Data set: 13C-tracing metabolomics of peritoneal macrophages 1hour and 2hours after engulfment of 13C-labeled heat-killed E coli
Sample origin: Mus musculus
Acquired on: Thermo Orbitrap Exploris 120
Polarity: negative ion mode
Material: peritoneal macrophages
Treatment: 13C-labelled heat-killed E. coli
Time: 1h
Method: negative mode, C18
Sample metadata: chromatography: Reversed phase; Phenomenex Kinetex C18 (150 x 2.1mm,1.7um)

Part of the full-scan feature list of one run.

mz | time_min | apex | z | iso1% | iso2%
159.894 | 1.15 | 1.3e5 | - | - | -
80.917 | 1.17 | 3.6e5 | - | - | -
114.934 | 1.17 | 8.8e4 | - | - | -
156.895 | 1.17 | 1.1e5 | - | - | -
136.892 | 1.19 | 1.7e5 | - | - | -
101.024 | 1.19 | 1.3e5 | - | - | -
126.965 | 1.20 | 4.1e5 | - | - | -
164.072 | 1.20 | 2.2e5 | - | - | -
156.895 | 1.20 | 1.0e5 | - | - | -
112.986 | 1.21 | 4.2e5 | - | - | -
83.025 | 1.21 | 2.5e5 | - | - | -
141.017 | 1.21 | 5.0e5 | - | - | -
96.970 | 1.21 | 2.7e5 | - | - | -
78.919 | 1.22 | 3.6e5 | - | - | -
134.895 | 1.22 | 5.3e5 | - | - | -
112.986 | 1.23 | 4.2e5 | - | - | -
156.895 | 1.23 | 1.1e5 | - | - | -
80.917 | 1.25 | 3.7e5 | - | - | -
136.892 | 1.25 | 1.6e5 | - | - | -
134.895 | 1.25 | 4.9e5 | - | - | -
164.896 | 1.26 | 8.0e4 | - | - | -
127.001 | 1.27 | 4.3e5 | - | - | -
80.917 | 1.27 | 3.7e5 | - | - | -
103.040 | 1.27 | 2.3e5 | - | - | -
101.024 | 1.27 | 1.3e5 | - | - | -
114.934 | 1.27 | 9.0e4 | - | - | -
156.895 | 1.28 | 1.1e5 | - | - | -
78.919 | 1.28 | 3.6e5 | - | - | -
98.025 | 1.29 | 8.3e4 | - | - | -
177.968 | 1.29 | 8.3e4 | - | - | -
94.981 | 1.29 | 7.8e4 | - | - | -
83.025 | 1.30 | 2.3e5 | 1 | 5 | -
132.923 | 1.30 | 8.9e4 | - | - | -
96.970 | 1.30 | 2.4e5 | - | - | -
158.893 | 1.30 | 7.6e4 | - | - | -
134.895 | 1.31 | 4.7e5 | - | - | -
136.892 | 1.31 | 1.4e5 | - | - | -
141.017 | 1.32 | 4.7e5 | - | - | -
126.965 | 1.32 | 4.1e5 | - | - | -
75.009 | 1.32 | 1.1e5 | - | - | -
177.968 | 1.32 | 8.8e4 | - | - | -
201.026 | 1.32 | 6.8e4 | - | - | -
83.025 | 1.33 | 2.3e5 | - | - | -
134.895 | 1.33 | 5.4e5 | - | - | -
112.986 | 1.33 | 4.2e5 | - | - | -
136.892 | 1.33 | 1.7e5 | - | - | -
141.017 | 1.34 | 4.9e5 | - | - | -
101.024 | 1.34 | 1.2e5 | - | - | -
68.014 | 1.34 | 1.2e5 | - | - | -
126.965 | 1.35 | 4.1e5 | - | - | -
101.024 | 1.35 | 1.2e5 | - | - | -
136.892 | 1.36 | 1.6e5 | - | - | -
78.919 | 1.38 | 3.6e5 | - | - | -
141.017 | 1.38 | 4.5e5 | - | - | -
102.957 | 1.38 | 8.8e4 | - | - | -
98.025 | 1.38 | 7.9e4 | - | - | -
127.001 | 1.39 | 4.1e5 | - | - | -
80.917 | 1.39 | 3.8e5 | - | - | -
120.032 | 1.39 | 2.8e5 | - | - | -
93.021 | 1.40 | 1.2e5 | - | - | -
96.960 | 1.41 | 7.2e4 | - | - | -
126.965 | 1.42 | 4.0e5 | - | - | -
156.895 | 1.43 | 1.1e5 | - | - | -
238.870 | 1.43 | 6.8e4 | - | - | -
121.030 | 1.43 | 5.9e4 | - | - | -
93.021 | 1.43 | 1.1e5 | - | - | -
102.957 | 1.43 | 8.8e4 | - | - | -
136.892 | 1.43 | 1.6e5 | - | - | -
132.923 | 1.44 | 8.6e4 | - | - | -
158.893 | 1.44 | 7.2e4 | - | - | -
101.024 | 1.45 | 1.2e5 | - | - | -
237.871 | 1.45 | 6.1e4 | - | - | -
80.917 | 1.46 | 3.7e5 | - | - | -
112.986 | 1.47 | 4.4e5 | - | - | -
126.965 | 1.48 | 4.0e5 | - | - | -
93.021 | 1.48 | 1.1e5 | - | - | -
98.025 | 1.48 | 7.7e4 | - | - | -
96.960 | 1.48 | 6.9e4 | - | - | -
78.919 | 1.48 | 3.5e5 | - | - | -
132.923 | 1.48 | 8.5e4 | - | - | -
158.893 | 1.49 | 6.6e4 | - | - | -
136.892 | 1.51 | 1.9e5 | - | - | -
83.025 | 1.51 | 2.1e5 | - | - | -
177.968 | 1.52 | 8.7e4 | - | - | -
141.017 | 1.52 | 4.1e5 | - | - | -
240.871 | 1.52 | 9.4e4 | - | - | -
102.957 | 1.52 | 8.0e4 | - | - | -
96.960 | 1.53 | 6.3e4 | - | - | -
126.965 | 1.54 | 4.3e5 | - | - | -
177.968 | 1.55 | 9.5e4 | - | - | -
102.957 | 1.56 | 8.3e4 | - | - | -
120.032 | 1.56 | 2.8e5 | - | - | -
83.025 | 1.56 | 2.1e5 | - | - | -
136.892 | 1.56 | 1.6e5 | - | - | -
177.968 | 1.57 | 8.3e4 | - | - | -
112.986 | 1.58 | 4.5e5 | - | - | -
83.025 | 1.58 | 2.2e5 | - | - | -
68.014 | 1.58 | 1.2e5 | - | - | -
75.009 | 1.58 | 1.2e5 | - | - | -
141.017 | 1.59 | 4.7e5 | - | - | -
80.917 | 1.59 | 3.7e5 | - | - | -
177.968 | 1.60 | 9.2e4 | - | - | -
112.999 | 1.60 | 6.6e4 | - | - | -
102.957 | 1.60 | 9.6e4 | - | - | -
132.923 | 1.60 | 8.6e4 | - | - | -
136.892 | 1.61 | 1.5e5 | - | - | -
141.017 | 1.62 | 4.8e5 | - | - | -
134.895 | 1.62 | 4.9e5 | - | - | -
126.965 | 1.63 | 4.2e5 | - | - | -
80.917 | 1.63 | 3.7e5 | - | - | -
112.986 | 1.64 | 4.9e5 | - | - | -
101.024 | 1.64 | 1.3e5 | - | - | -
80.917 | 1.66 | 3.5e5 | - | - | -
115.040 | 1.66 | 9.4e4 | - | - | -
134.895 | 1.67 | 4.8e5 | - | - | -
187.098 | 1.67 | 1.9e5 | 1 | 11 | -
103.040 | 1.67 | 5.1e5 | - | - | -
112.986 | 1.67 | 5.0e5 | - | - | -
134.047 | 1.68 | 1.6e5 | - | - | -
83.025 | 1.69 | 2.2e5 | - | - | -
199.007 | 1.69 | 1.2e5 | - | - | -
253.061 | 1.69 | 8.2e4 | - | - | -
182.046 | 1.69 | 6.1e4 | - | - | -
120.032 | 1.70 | 3.2e5 | - | - | -
237.067 | 1.70 | 6.0e4 | - | - | -
143.071 | 1.70 | 7.7e4 | - | - | -
221.958 | 1.70 | 7.5e4 | - | - | -
247.119 | 1.70 | 7.3e4 | - | - | -
164.072 | 1.70 | 5.7e4 | - | - | -
229.108 | 1.70 | 6.5e4 | - | - | -
116.907 | 1.71 | 2.0e5 | - | - | -
118.904 | 1.71 | 1.9e5 | - | - | -
268.059 | 1.71 | 1.4e5 | - | - | -
120.901 | 1.71 | 6.2e4 | - | - | -
273.098 | 1.71 | 3.5e5 | 1 | 10 | -
375.166 | 1.71 | 1.1e5 | - | - | -
199.098 | 1.71 | 8.7e4 | - | - | -
160.897 | 1.71 | 6.5e4 | - | - | -
275.114 | 1.72 | 3.0e5 | 1 | 13 | -
243.171 | 1.72 | 1.6e5 | 1 | 12 | -
201.113 | 1.72 | 1.3e5 | - | - | -
375.039 | 1.72 | 6.2e4 | - | - | -
109.041 | 1.72 | 5.8e4 | - | - | -
259.119 | 1.72 | 4.1e5 | 1 | 12 | -
85.030 | 1.72 | 1.9e5 | - | - | -
257.103 | 1.72 | 1.3e5 | 1 | 13 | -
273.134 | 1.72 | 1.1e5 | - | - | -
261.134 | 1.73 | 5.2e5 | 1 | 12 | 23
213.012 | 1.73 | 1.3e5 | - | - | -
187.010 | 1.73 | 1.0e5 | - | - | -
143.916 | 1.74 | 3.2e5 | - | - | -
185.028 | 1.74 | 1.9e5 | - | - | -
360.239 | 1.74 | 1.0e5 | - | - | -
99.926 | 1.74 | 8.2e4 | - | - | -
112.986 | 1.74 | 6.1e5 | - | - | -
202.987 | 1.74 | 1.6e5 | - | - | -
172.994 | 1.74 | 7.4e4 | - | - | -
200.020 | 1.74 | 7.3e4 | - | - | -
389.182 | 1.74 | 7.2e4 | - | - | -
256.155 | 1.74 | 6.7e4 | - | - | -
182.010 | 1.74 | 2.7e5 | - | - | -
217.003 | 1.74 | 1.3e5 | - | - | -
178.067 | 1.74 | 1.3e5 | - | - | -
218.960 | 1.74 | 9.9e4 | - | - | -
277.156 | 1.74 | 7.5e4 | - | - | -
212.979 | 1.75 | 5.8e5 | - | - | -
145.043 | 1.75 | 5.2e5 | 1 | 11 | -
157.087 | 1.75 | 1.5e5 | - | - | -
115.921 | 1.75 | 1.3e5 | - | - | -
177.968 | 1.75 | 1.1e5 | - | - | -
183.005 | 1.75 | 9.5e4 | - | - | -
762.402 | 1.75 | 8.7e4 | - | - | -
209.095 | 1.75 | 7.6e4 | - | - | -
545.767 | 1.75 | 6.8e4 | 2 | 57 | -
361.150 | 1.75 | 3.8e5 | - | - | -
234.976 | 1.75 | 3.4e5 | 1 | 8 | 38
243.124 | 1.75 | 2.9e5 | 1 | 11 | -
235.974 | 1.75 | 2.0e5 | - | - | -
159.103 | 1.75 | 1.8e5 | - | - | -
232.975 | 1.75 | 1.6e5 | - | - | -
192.049 | 1.75 | 1.3e5 | - | - | -
185.075 | 1.75 | 1.2e5 | - | - | -
241.996 | 1.75 | 1.2e5 | - | - | -
333.092 | 1.75 | 1.2e5 | - | - | -
171.066 | 1.75 | 1.2e5 | - | - | -
231.160 | 1.75 | 1.1e5 | - | - | -
201.026 | 1.75 | 1.1e5 | - | - | -
213.015 | 1.75 | 1.0e5 | - | - | -
213.113 | 1.75 | 1.0e5 | - | - | -
231.124 | 1.75 | 8.6e4 | - | - | -
174.955 | 1.75 | 8.6e4 | - | - | -
171.947 | 1.75 | 7.7e4 | - | - | -
127.001 | 1.76 | 5.1e5 | - | - | -
287.150 | 1.76 | 1.9e5 | 1 | 17 | -
188.972 | 1.76 | 1.3e5 | - | - | -
255.124 | 1.76 | 8.3e4 | - | - | -
700.342 | 1.76 | 7.2e4 | 3 | 127 | -
177.903 | 1.76 | 6.7e4 | - | - | -
217.108 | 1.76 | 6.2e4 | - | - | -
275.150 | 1.76 | 6.2e4 | - | - | -
